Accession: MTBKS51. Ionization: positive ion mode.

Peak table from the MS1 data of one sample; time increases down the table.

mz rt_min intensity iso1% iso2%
498.401 15.33 9.5e1 - -
515.422 15.33 8.0e1 - -
464.408 15.33 7.4e1 - -
483.461 15.33 7.0e1 - -
659.521 15.33 5.8e1 - -
379.299 15.33 5.8e1 - -
589.540 15.33 4.6e1 - -
415.307 15.33 3.7e1 - -
419.340 15.34 1.1e2 - -
491.420 15.34 1.0e2 - -
519.460 15.34 8.8e1 - -
592.572 15.34 8.4e1 - -
443.333 15.34 7.6e1 - -
437.373 15.34 6.9e1 - -
142.991 15.34 6.4e1 - -
380.324 15.34 6.3e1 - -
655.561 15.34 5.5e1 - -
638.638 15.34 5.2e1 - -
525.407 15.34 4.2e1 - -
649.624 15.34 4.0e1 - -
617.563 15.34 4.0e1 - -
351.269 15.34 3.9e1 - -
676.663 15.34 3.8e1 - -
751.498 15.34 3.6e1 - -
692.701 15.34 3.5e1 - -
476.409 15.35 9.1e1 - -
628.517 15.35 9.1e1 - -
557.459 15.35 8.8e1 - -
554.458 15.35 7.0e1 - -
540.540 15.35 6.9e1 - -
441.339 15.35 6.2e1 - -
450.388 15.35 5.9e1 - -
623.615 15.35 3.8e1 - -
704.559 15.35 3.6e1 - -
518.462 15.36 1.0e2 - -
530.459 15.36 1.0e2 - -
449.374 15.36 9.5e1 - -
488.412 15.36 6.0e1 - -
703.546 15.36 5.4e1 - -
644.606 15.36 4.1e1 - -
536.501 15.36 1.3e2 - -
243.885 15.36 1.2e2 - -
480.444 15.36 1.2e2 - -
115.965 15.36 8.6e1 - -
453.781 15.36 6.8e1 - -
634.615 15.36 6.3e1 - -
429.315 15.36 5.4e1 - -
149.022 15.36 5.2e1 - -
442.427 15.36 4.3e1 - -
485.481 15.36 4.2e1 - -
151.953 15.36 3.9e1 - -
575.402 15.36 3.6e1 - -
110.018 15.36 3.5e1 - -
744.573 15.36 3.3e1 - -
475.402 15.37 1.5e2 - -
532.473 15.37 1.2e2 - -
542.429 15.37 9.0e1 - -
590.560 15.37 7.6e1 - -
149.952 15.37 7.3e1 - -
411.356 15.37 5.6e1 - -
554.181 15.37 4.8e1 - -
553.542 15.37 4.4e1 - -
715.480 15.37 3.6e1 - -
395.333 15.37 3.4e1 - -
523.478 15.38 9.7e1 - -
541.445 15.38 7.8e1 - -
422.359 15.38 7.6e1 - -
636.640 15.38 6.6e1 - -
511.496 15.38 6.4e1 - -
540.549 15.38 6.0e1 - -
555.456 15.38 5.9e1 - -
593.570 15.38 5.3e1 - -
431.326 15.38 4.9e1 - -
372.103 15.38 4.2e1 - -
339.267 15.38 3.9e1 - -
256.260 15.38 3.5e1 - -
440.358 15.39 1.4e2 - -
492.445 15.39 1.2e2 - -
487.380 15.39 9.9e1 - -
421.346 15.39 8.8e1 - -
489.407 15.39 8.7e1 - -
435.355 15.39 7.6e1 - -
716.533 15.39 6.1e1 - -
448.363 15.39 4.1e1 - -
542.545 15.39 3.8e1 - -
707.481 15.39 3.5e1 - -
143.961 15.40 1.6e2 - -
521.470 15.40 1.1e2 - -
435.364 15.40 9.4e1 - -
423.349 15.40 9.4e1 - -
585.494 15.40 7.0e1 - -
601.502 15.40 7.0e1 - -
624.625 15.40 5.5e1 - -
603.544 15.40 5.3e1 - -
596.607 15.40 5.0e1 - -
654.580 15.40 5.0e1 - -
514.413 15.40 4.9e1 - -
567.565 15.40 3.9e1 - -
568.195 15.40 3.9e1 - -
614.506 15.41 1.5e2 - -
